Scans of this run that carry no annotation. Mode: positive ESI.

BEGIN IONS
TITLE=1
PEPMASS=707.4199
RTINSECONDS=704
365.137 100
366.142 22
647.381 22
587.356 15
527.336 10
648.389 7
649.391 6
588.364 6
589.367 5
705.447 4
END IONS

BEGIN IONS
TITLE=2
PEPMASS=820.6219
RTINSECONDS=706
133.086 100
177.110 49
761.445 45
169.193 33
301.273 28
803.572 26
257.245 26
701.437 25
763.460 24
762.462 23
END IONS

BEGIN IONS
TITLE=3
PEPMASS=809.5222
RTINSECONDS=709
807.493 100
749.484 60
689.454 35
750.488 33
747.465 31
629.440 23
690.471 20
748.475 15
495.293 14
687.438 13
END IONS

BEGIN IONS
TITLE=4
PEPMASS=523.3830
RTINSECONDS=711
521.344 100
463.337 95
403.314 58
461.324 56
401.300 41
403.285 29
464.339 29
402.298 25
462.324 25
313.198 21
END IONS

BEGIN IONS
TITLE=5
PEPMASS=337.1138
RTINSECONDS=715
121.098 100
294.165 94
191.065 92
335.345 86
335.310 83
290.228 80
320.138 77
239.130 75
159.122 72
289.211 70
END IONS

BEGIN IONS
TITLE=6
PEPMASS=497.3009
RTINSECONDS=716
236.126 100
181.122 50
495.354 27
254.137 26
208.132 25
435.315 21
190.123 17
163.110 16
375.280 12
234.110 12
END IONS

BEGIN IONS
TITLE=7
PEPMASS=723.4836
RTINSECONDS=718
721.447 100
663.444 78
603.423 37
661.425 35
543.401 27
662.438 23
601.407 20
664.447 20
541.385 15
604.418 13
END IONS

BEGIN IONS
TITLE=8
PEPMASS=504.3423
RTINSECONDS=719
444.309 100
236.126 63
190.121 45
332.185 42
392.207 35
208.136 26
254.139 22
445.315 21
216.105 16
163.112 15
END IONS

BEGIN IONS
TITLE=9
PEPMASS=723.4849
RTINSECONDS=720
663.444 100
721.450 88
603.425 52
661.427 41
664.448 36
543.405 28
604.426 22
541.384 21
601.411 19
662.429 16
END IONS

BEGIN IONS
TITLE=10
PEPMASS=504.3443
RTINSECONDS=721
392.199 100
444.315 98
332.178 65
209.119 52
254.137 51
502.322 51
501.322 50
169.085 49
236.129 47
189.163 37
END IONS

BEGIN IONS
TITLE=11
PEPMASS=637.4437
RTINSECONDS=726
635.411 100
577.398 84
575.385 56
517.385 51
578.402 37
515.367 27
455.348 20
457.359 19
576.392 16
518.389 12
END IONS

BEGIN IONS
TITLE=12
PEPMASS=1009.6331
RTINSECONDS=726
1007.593 100
949.580 53
950.590 36
1006.569 17
947.566 11
951.615 10
948.579 9
951.581 8
829.546 8
887.548 8
END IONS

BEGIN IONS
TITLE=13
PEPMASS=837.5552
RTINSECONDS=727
835.521 100
777.513 63
775.494 33
717.489 27
778.513 22
715.465 17
657.474 16
776.498 15
718.504 11
834.500 10
END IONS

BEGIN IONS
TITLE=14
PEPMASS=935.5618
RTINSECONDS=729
875.512 100
876.527 58
877.543 54
815.500 51
816.493 27
134.107 22
591.347 22
133.083 21
465.318 21
173.132 21
END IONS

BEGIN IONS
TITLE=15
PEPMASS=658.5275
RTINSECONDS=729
655.438 100
656.445 60
133.086 38
177.110 32
337.103 23
602.410 21
601.407 17
541.379 14
365.134 13
399.367 13
END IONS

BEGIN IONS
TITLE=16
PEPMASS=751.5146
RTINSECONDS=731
749.483 100
691.476 72
689.460 46
631.453 39
629.439 26
690.465 22
692.481 16
632.460 16
571.430 16
569.410 11
END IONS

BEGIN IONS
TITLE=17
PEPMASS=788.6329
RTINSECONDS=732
173.153 100
231.194 57
115.111 46
117.090 39
729.449 34
232.200 25
175.135 24
608.561 22
174.157 21
315.188 18
END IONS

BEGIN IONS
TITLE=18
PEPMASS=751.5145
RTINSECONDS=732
749.478 100
691.470 84
631.451 43
689.462 42
629.438 28
692.474 24
690.467 18
571.430 15
632.453 14
630.443 13
END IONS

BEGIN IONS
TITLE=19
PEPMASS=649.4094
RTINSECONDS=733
337.105 100
589.368 26
338.109 20
529.349 17
647.437 10
469.328 9
531.364 8
646.425 8
591.379 7
590.372 7
END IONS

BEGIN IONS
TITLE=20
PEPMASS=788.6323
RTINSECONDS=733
173.153 100
115.111 40
231.193 35
117.093 28
174.158 16
175.130 13
786.486 12
771.579 11
101.095 10
786.553 10
END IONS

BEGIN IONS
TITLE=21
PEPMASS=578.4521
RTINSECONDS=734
175.132 100
233.175 75
447.291 62
313.203 54
117.089 50
505.335 50
389.250 48
331.208 30
519.362 25
575.386 25
END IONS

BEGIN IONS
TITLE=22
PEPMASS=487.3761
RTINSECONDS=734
485.345 100
485.382 91
444.349 50
137.093 44
191.149 39
165.098 37
146.116 34
314.214 31
349.270 31
246.148 31
END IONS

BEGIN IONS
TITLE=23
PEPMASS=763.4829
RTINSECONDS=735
703.442 100
704.442 64
705.443 32
643.420 31
583.388 31
761.470 27
644.421 23
761.527 17
706.450 16
585.403 16
END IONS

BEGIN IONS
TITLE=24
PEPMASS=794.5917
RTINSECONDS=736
792.491 100
791.508 87
735.505 68
791.555 62
365.135 56
415.227 49
675.477 38
731.466 37
671.461 33
732.491 31
END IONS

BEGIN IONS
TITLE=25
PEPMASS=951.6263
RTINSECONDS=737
949.585 100
891.575 38
889.558 26
892.585 18
947.561 18
948.555 12
831.572 9
890.559 8
829.538 8
832.579 8
END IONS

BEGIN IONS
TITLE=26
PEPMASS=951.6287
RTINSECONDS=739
949.582 100
891.584 27
889.570 24
892.578 22
890.567 17
947.570 15
948.573 13
829.546 11
893.596 10
832.560 7
END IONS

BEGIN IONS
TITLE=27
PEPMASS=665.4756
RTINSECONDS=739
663.441 100
603.423 47
605.438 42
545.417 37
485.391 22
606.440 20
337.108 18
544.412 17
543.396 16
483.379 16
END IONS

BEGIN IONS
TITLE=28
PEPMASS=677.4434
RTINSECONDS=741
365.136 100
337.104 47
617.404 30
557.377 19
366.141 17
619.411 13
618.407 10
558.378 10
675.444 9
498.362 7
END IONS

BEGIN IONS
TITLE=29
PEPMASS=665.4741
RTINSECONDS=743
663.440 100
605.438 55
603.425 53
545.419 30
543.400 30
604.431 14
636.904 13
546.419 13
483.385 12
606.451 11
END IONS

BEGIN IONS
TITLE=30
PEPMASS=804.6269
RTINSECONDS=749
133.085 100
177.111 53
787.571 27
285.280 24
788.580 16
329.306 15
221.138 11
309.187 10
239.142 9
197.227 8
END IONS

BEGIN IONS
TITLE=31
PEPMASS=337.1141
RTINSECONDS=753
224.128 100
225.133 14
195.089 13
152.107 9
294.169 5
150.092 5
163.060 4
164.108 4
334.880 4
128.114 3
END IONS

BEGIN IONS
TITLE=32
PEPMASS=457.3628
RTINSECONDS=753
455.351 100
177.163 52
260.242 49
135.120 37
END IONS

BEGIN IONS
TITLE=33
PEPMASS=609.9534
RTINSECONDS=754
283.264 100
389.253 66
447.297 61
233.174 58
505.336 46
175.133 43
117.090 34
284.267 28
157.121 28
137.107 26
END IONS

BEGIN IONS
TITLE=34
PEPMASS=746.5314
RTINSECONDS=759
309.279 100
310.280 96
311.282 77
685.474 56
175.151 35
429.410 35
END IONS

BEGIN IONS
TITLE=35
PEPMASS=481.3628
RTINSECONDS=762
479.322 100
273.068 67
419.314 65
206.118 55
337.097 54
311.283 51
239.196 50
283.267 48
167.085 48
243.137 45
END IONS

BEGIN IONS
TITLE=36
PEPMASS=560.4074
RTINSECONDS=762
236.129 100
448.263 87
197.077 73
500.366 53
388.247 52
336.140 30
163.110 27
389.241 27
234.108 24
309.283 24
END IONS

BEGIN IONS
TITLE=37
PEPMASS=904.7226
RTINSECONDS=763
429.086 100
901.627 88
355.069 86
173.153 81
902.635 75
902.135 75
239.094 68
299.059 51
359.026 43
115.109 30
END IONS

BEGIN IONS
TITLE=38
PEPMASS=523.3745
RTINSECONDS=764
211.095 100
313.272 37
267.119 32
521.387 18
268.120 15
314.280 13
228.127 10
301.211 9
189.112 9
465.340 8
END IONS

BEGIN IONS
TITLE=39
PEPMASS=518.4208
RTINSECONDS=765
227.127 100
313.274 63
245.139 54
483.368 49
189.112 45
125.096 32
228.130 22
484.372 21
171.100 15
107.085 11
END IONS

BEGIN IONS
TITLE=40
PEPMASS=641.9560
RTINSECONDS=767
447.290 100
389.252 83
505.329 55
331.212 54
233.172 45
215.145 44
640.405 39
313.198 38
371.237 38
563.376 37
END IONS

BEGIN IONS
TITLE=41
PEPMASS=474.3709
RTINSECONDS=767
362.230 100
471.360 79
197.081 27
155.071 23
363.233 22
472.383 20
135.121 19
171.065 17
250.106 16
337.103 14
END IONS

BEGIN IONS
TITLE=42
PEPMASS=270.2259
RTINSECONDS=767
225.160 100
168.102 44
207.147 29
167.116 24
226.149 20
140.106 20
98.061 10
230.138 8
179.114 7
169.092 7
END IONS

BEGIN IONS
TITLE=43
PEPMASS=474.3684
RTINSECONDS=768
362.228 100
472.369 45
471.362 44
155.071 28
123.116 28
197.084 23
363.234 21
149.059 17
154.057 15
347.241 15
END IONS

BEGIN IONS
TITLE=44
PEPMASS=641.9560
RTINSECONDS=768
447.292 100
389.250 97
505.333 75
117.090 54
563.380 43
390.253 33
621.411 32
640.409 32
177.111 31
175.130 30
END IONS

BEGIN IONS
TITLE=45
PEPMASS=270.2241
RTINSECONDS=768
225.159 100
168.103 29
226.144 26
167.117 23
140.107 21
207.150 19
179.118 9
169.101 9
227.148 6
230.139 5
END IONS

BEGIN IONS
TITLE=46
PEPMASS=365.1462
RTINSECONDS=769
243.095 100
363.159 54
164.078 40
265.155 36
179.119 32
149.085 31
145.028 30
177.008 29
234.107 27
269.233 26
END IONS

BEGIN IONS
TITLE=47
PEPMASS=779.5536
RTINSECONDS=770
777.516 100
719.504 87
659.485 68
599.458 48
720.498 47
309.282 34
718.476 28
717.491 28
337.098 23
357.056 21
END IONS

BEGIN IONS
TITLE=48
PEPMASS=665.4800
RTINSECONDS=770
605.439 100
283.262 77
495.265 77
663.438 74
284.268 48
545.414 46
603.414 36
551.316 34
365.135 33
607.392 31
END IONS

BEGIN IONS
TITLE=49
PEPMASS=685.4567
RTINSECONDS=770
133.086 100
682.449 60
177.116 57
631.405 41
337.110 41
221.140 39
683.472 35
619.418 35
496.260 35
431.428 34
END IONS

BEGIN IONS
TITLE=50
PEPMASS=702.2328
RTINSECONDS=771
355.069 100
299.062 62
359.027 62
223.063 43
356.071 36
285.009 28
167.056 28
429.086 25
357.067 25
225.043 22
END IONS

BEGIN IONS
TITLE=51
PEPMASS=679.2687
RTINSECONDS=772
365.136 100
337.105 47
366.139 30
677.430 21
283.265 20
551.327 10
338.111 9
607.392 9
676.498 7
495.268 6
END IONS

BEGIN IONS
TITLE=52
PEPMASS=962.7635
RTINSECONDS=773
173.153 100
115.112 28
231.193 22
174.159 17
959.630 16
960.602 10
233.180 9
117.091 9
405.318 8
291.214 8
END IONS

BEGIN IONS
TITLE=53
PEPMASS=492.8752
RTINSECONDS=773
491.372 100
431.357 86
173.154 75
433.365 53
117.089 47
433.327 45
211.091 42
490.355 36
371.241 32
491.323 31
END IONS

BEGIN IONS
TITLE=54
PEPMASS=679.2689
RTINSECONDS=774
365.136 100
337.104 61
366.137 16
677.419 15
283.264 12
677.458 10
495.259 6
338.106 5
607.385 5
177.115 4
END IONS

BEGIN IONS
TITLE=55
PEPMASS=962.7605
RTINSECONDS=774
173.153 100
115.110 40
231.195 37
117.089 24
959.621 9
175.137 9
960.616 9
189.145 9
283.265 7
233.172 6
END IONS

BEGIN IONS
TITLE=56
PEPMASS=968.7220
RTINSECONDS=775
173.155 100
965.573 78
966.642 76
965.666 49
231.193 40
233.175 38
133.084 32
964.750 32
582.322 31
117.089 30
END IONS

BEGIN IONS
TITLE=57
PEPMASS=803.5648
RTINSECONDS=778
413.265 100
414.271 25
301.143 14
745.527 4
189.013 4
685.496 3
95.085 3
747.543 3
687.515 3
415.271 2
END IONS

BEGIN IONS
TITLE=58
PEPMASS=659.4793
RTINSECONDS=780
657.462 100
547.336 72
599.446 71
600.439 57
223.145 54
403.395 54
417.274 52
465.331 40
337.105 38
269.145 35
END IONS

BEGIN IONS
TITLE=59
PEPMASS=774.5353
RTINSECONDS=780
714.490 100
270.242 90
334.164 58
772.514 52
715.490 51
355.065 50
223.064 42
717.491 39
271.251 31
352.177 31
END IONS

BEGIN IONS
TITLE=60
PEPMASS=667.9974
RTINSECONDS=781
117.091 100
665.461 93
175.131 82
233.176 71
505.338 63
666.465 61
389.253 56
447.296 51
621.420 41
118.094 39
END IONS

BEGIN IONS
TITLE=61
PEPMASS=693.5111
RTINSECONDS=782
691.469 100
690.472 58
633.464 52
309.274 51
133.087 29
632.447 18
689.491 18
691.334 16
283.261 16
657.437 15
END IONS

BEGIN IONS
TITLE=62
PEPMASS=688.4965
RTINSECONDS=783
628.456 100
686.450 82
309.278 70
516.328 70
685.432 58
308.151 56
576.342 43
631.408 38
685.482 36
631.452 31
END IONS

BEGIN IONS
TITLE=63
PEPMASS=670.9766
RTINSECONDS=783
447.295 100
505.333 55
563.378 47
389.248 46
175.132 43
186.123 43
233.171 37
117.093 37
621.422 33
564.374 30
END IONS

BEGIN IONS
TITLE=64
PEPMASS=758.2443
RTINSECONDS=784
299.061 100
359.029 56
239.096 56
167.056 41
355.069 33
429.090 30
225.043 26
415.034 24
503.109 22
344.979 21
END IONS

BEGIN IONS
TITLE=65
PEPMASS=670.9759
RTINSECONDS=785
505.336 100
447.292 76
175.133 70
389.250 65
563.376 64
233.174 59
313.194 53
186.124 51
331.207 41
291.213 37
END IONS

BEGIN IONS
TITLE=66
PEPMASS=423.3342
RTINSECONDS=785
365.129 100
378.236 62
379.226 52
171.016 46
237.111 43
421.224 38
323.104 33
348.046 32
234.092 32
306.233 30
END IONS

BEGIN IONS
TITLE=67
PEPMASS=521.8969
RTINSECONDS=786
519.364 100
115.109 55
117.088 50
337.103 45
175.134 43
369.263 41
173.154 35
461.359 34
231.193 34
429.302 32
END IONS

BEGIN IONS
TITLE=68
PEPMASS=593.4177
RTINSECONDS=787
591.388 100
213.074 61
533.380 36
559.357 30
481.279 28
310.308 28
327.335 24
214.077 18
471.339 18
537.382 17
END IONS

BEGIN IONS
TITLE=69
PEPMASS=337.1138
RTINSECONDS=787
335.348 100
119.081 55
335.176 53
169.098 46
247.007 46
156.037 45
295.172 41
292.204 41
277.195 40
232.099 38
END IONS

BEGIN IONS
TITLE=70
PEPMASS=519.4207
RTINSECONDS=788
173.154 100
115.114 85
117.093 51
461.369 39
175.135 33
233.180 32
517.337 30
459.336 23
346.243 20
429.287 20
END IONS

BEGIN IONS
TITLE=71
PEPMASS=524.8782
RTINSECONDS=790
173.154 100
523.368 91
115.112 61
369.254 54
522.385 44
371.240 37
133.081 33
487.301 32
105.071 30
311.224 30
END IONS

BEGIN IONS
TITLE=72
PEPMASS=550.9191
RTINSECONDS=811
173.151 100
117.089 49
115.113 44
369.264 26
231.194 22
233.172 22
185.134 18
445.313 17
548.440 16
311.221 15
END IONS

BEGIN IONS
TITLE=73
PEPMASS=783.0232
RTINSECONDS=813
780.522 100
188.104 82
780.023 80
133.086 59
166.090 58
781.026 57
177.112 53
144.077 46
210.116 35
377.215 33
END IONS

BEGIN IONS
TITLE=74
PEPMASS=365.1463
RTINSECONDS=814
136.082 100
320.161 52
189.117 45
166.089 39
203.092 38
193.080 37
329.249 37
321.180 37
265.116 36
241.082 34
END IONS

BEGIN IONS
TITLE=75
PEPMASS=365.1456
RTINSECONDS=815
243.098 100
304.279 73
136.086 62
159.112 47
244.101 44
203.103 43
292.116 43
149.029 42
305.280 42
251.122 40
END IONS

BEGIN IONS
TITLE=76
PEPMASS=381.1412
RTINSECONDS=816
291.165 100
336.224 97
234.110 59
166.088 49
320.112 49
225.155 43
123.042 34
268.174 34
167.095 33
379.318 33
END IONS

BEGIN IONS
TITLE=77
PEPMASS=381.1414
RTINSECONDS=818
336.227 100
234.116 75
291.170 42
337.230 38
111.083 26
225.148 24
154.116 24
338.232 23
166.094 22
225.069 20
END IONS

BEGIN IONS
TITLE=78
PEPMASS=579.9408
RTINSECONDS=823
173.154 100
133.085 29
117.090 28
115.112 28
231.197 23
233.174 15
487.326 15
177.113 14
175.132 13
369.259 13
END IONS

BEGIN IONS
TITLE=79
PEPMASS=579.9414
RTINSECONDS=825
173.153 100
115.112 33
117.090 32
231.195 31
133.086 20
175.133 19
371.234 17
177.114 13
485.345 13
563.386 13
END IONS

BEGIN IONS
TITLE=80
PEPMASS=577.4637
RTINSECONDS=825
173.154 100
115.113 24
231.195 21
117.091 20
233.173 18
175.132 18
318.179 11
575.381 11
289.238 11
429.282 9
END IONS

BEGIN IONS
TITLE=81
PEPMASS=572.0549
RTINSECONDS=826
177.111 100
133.087 83
317.172 66
377.216 60
333.188 55
421.242 43
210.116 39
569.309 39
188.104 33
569.380 32
END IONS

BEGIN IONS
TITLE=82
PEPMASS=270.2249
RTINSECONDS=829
225.160 100
168.103 62
207.147 29
226.157 24
98.061 10
227.144 9
140.107 9
167.117 8
208.153 7
211.118 6
END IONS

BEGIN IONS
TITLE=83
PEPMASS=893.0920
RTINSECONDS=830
890.588 100
177.111 83
890.086 82
891.087 68
188.103 61
133.087 61
210.116 53
144.077 39
232.129 39
891.557 38
END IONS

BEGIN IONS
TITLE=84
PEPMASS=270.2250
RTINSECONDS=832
225.159 100
168.100 38
226.162 17
226.145 17
207.147 17
140.109 17
167.120 10
224.124 9
270.221 9
169.087 7
END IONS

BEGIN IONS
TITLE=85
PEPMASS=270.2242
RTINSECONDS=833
225.159 100
168.102 53
140.107 24
207.151 21
226.158 18
167.115 13
224.126 10
169.084 8
122.098 7
230.135 7
END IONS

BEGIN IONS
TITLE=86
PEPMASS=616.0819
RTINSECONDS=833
133.086 100
177.112 85
613.403 65
166.090 54
188.102 46
377.214 43
333.185 43
239.148 38
613.333 37
144.078 36
END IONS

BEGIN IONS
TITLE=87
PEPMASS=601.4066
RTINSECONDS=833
177.113 100
133.085 55
599.440 37
188.104 34
166.089 33
283.177 27
377.212 24
421.240 23
499.354 16
333.186 15
END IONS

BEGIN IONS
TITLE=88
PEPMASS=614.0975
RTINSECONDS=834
133.086 100
177.111 43
166.091 40
144.077 35
377.215 35
175.093 26
333.192 24
311.291 20
221.141 19
313.305 15
END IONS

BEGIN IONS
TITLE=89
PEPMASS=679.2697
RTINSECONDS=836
365.135 100
337.104 39
366.137 17
338.109 10
676.479 5
677.513 4
607.399 4
551.324 4
677.463 3
367.139 3
END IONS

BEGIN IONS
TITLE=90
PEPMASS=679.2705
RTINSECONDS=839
365.135 100
337.105 45
366.140 15
677.459 8
617.706 6
677.504 5
339.103 4
617.475 4
367.139 3
338.107 3
END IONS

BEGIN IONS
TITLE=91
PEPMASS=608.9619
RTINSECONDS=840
115.115 100
173.151 84
133.085 83
117.091 56
607.450 55
606.401 45
290.238 42
231.205 39
490.339 38
588.371 37
END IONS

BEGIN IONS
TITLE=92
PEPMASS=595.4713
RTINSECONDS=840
313.200 100
310.312 65
133.085 45
469.333 42
593.474 38
479.373 36
593.383 30
271.148 24
281.135 24
314.173 22
END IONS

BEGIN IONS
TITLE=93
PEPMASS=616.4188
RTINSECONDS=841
133.085 100
166.092 57
613.342 52
177.110 47
188.103 39
283.173 32
144.078 30
210.117 28
333.196 27
221.140 27
END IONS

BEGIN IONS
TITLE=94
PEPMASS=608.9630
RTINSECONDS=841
231.194 100
173.153 68
337.105 46
117.089 34
174.156 32
607.447 30
115.113 29
133.092 26
233.177 24
429.276 24
END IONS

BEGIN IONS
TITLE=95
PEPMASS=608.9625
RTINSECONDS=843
173.152 100
231.195 63
115.109 50
429.278 36
233.177 26
117.091 22
369.263 19
489.328 18
543.386 17
289.233 17
END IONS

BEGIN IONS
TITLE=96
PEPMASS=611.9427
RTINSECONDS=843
173.153 100
115.115 40
177.115 38
133.087 37
231.193 33
337.106 29
429.291 25
221.136 20
387.273 19
371.237 19
END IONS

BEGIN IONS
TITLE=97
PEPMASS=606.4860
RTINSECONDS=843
173.153 100
231.198 31
115.111 29
233.174 26
603.037 25
489.337 23
175.133 18
117.091 17
174.160 17
429.284 16
END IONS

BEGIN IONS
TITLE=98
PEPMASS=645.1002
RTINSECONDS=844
177.113 100
133.086 67
311.298 60
611.423 60
166.087 56
333.188 56
643.489 53
188.105 42
611.929 38
377.218 34
END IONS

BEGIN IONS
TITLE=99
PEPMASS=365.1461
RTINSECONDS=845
243.102 100
105.033 45
298.287 38
258.107 37
135.117 36
237.110 33
303.175 33
305.129 31
245.045 31
324.122 31
END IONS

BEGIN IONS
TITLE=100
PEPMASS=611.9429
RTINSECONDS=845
173.154 100
231.195 33
371.242 26
115.112 22
429.284 19
427.302 17
117.093 15
387.268 15
445.317 14
609.431 13
END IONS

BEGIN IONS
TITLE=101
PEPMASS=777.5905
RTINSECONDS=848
777.568 100
END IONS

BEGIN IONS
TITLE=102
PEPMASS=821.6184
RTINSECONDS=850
133.085 100
END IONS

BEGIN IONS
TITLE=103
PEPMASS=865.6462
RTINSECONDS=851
133.086 100
END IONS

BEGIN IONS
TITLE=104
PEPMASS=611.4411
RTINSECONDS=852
173.156 100
226.952 65
214.156 60
115.113 44
END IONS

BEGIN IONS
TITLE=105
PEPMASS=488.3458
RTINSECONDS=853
158.965 100
216.924 72
226.952 70
481.260 47
377.212 38
177.114 35
133.085 29
166.095 27
333.181 23
471.325 20
END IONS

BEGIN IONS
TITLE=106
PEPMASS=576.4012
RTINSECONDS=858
573.692 100
573.359 52
133.085 44
177.112 32
574.025 27
166.090 27
144.076 23
188.105 22
377.218 21
574.355 17
END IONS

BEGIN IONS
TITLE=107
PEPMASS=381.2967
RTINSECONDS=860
336.227 100
291.170 97
234.111 41
225.159 23
126.091 23
180.104 19
263.132 16
279.170 15
337.232 14
292.174 13
END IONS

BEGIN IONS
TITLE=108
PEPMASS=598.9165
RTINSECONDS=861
133.086 100
177.109 98
377.218 68
210.115 61
188.103 58
166.091 57
283.174 51
333.189 41
221.140 40
144.077 39
END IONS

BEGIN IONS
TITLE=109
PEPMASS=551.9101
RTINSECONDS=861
133.085 100
177.112 57
144.075 42
377.221 27
210.116 26
221.135 25
421.237 18
188.107 15
333.181 14
525.287 13
END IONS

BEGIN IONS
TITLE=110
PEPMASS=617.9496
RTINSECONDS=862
133.085 100
177.114 97
144.075 59
221.137 59
377.216 55
166.090 48
188.101 48
540.009 44
289.164 31
558.019 31
END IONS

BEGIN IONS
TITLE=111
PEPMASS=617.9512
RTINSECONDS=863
177.110 100
133.084 78
540.007 41
166.088 39
377.212 33
188.103 27
283.175 26
221.140 24
333.190 18
615.370 18
END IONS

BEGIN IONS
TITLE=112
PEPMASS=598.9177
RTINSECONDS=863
133.085 100
177.110 94
283.176 55
377.217 52
333.190 51
596.393 42
166.088 41
221.139 38
595.389 33
188.104 33
END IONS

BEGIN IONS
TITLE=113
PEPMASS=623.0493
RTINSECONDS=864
540.007 100
620.413 57
620.912 55
477.988 35
558.020 27
455.986 24
413.976 22
393.967 21
475.994 21
621.410 20
END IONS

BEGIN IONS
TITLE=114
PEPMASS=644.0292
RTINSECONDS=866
642.427 100
177.112 24
617.395 14
289.170 13
188.104 11
250.939 11
542.717 10
239.155 10
217.991 10
196.090 10
END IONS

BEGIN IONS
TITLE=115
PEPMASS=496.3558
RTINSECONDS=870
184.073 100
185.076 13
104.107 9
125.004 9
478.324 8
313.270 8
368.831 5
303.336 5
257.113 4
478.125 4
END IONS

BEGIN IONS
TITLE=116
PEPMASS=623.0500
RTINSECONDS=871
540.007 100
477.988 42
558.015 28
475.993 22
393.971 21
455.985 20
413.976 14
541.009 13
331.955 12
415.971 11
END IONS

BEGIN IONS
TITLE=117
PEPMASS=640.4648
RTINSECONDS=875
177.108 100
133.084 99
179.117 80
622.031 64
124.080 52
602.018 50
407.063 48
117.091 45
590.445 44
188.106 42
END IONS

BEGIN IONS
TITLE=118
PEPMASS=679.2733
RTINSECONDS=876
365.137 100
337.104 53
366.136 29
338.122 11
457.323 5
243.101 5
355.040 4
558.013 4
677.770 4
540.618 4
END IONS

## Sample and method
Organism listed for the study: Colostethus panamansis
MS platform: maXis
Setting: ventral skin
Medium: R2A broth
Extract: ethyl acetate
Project: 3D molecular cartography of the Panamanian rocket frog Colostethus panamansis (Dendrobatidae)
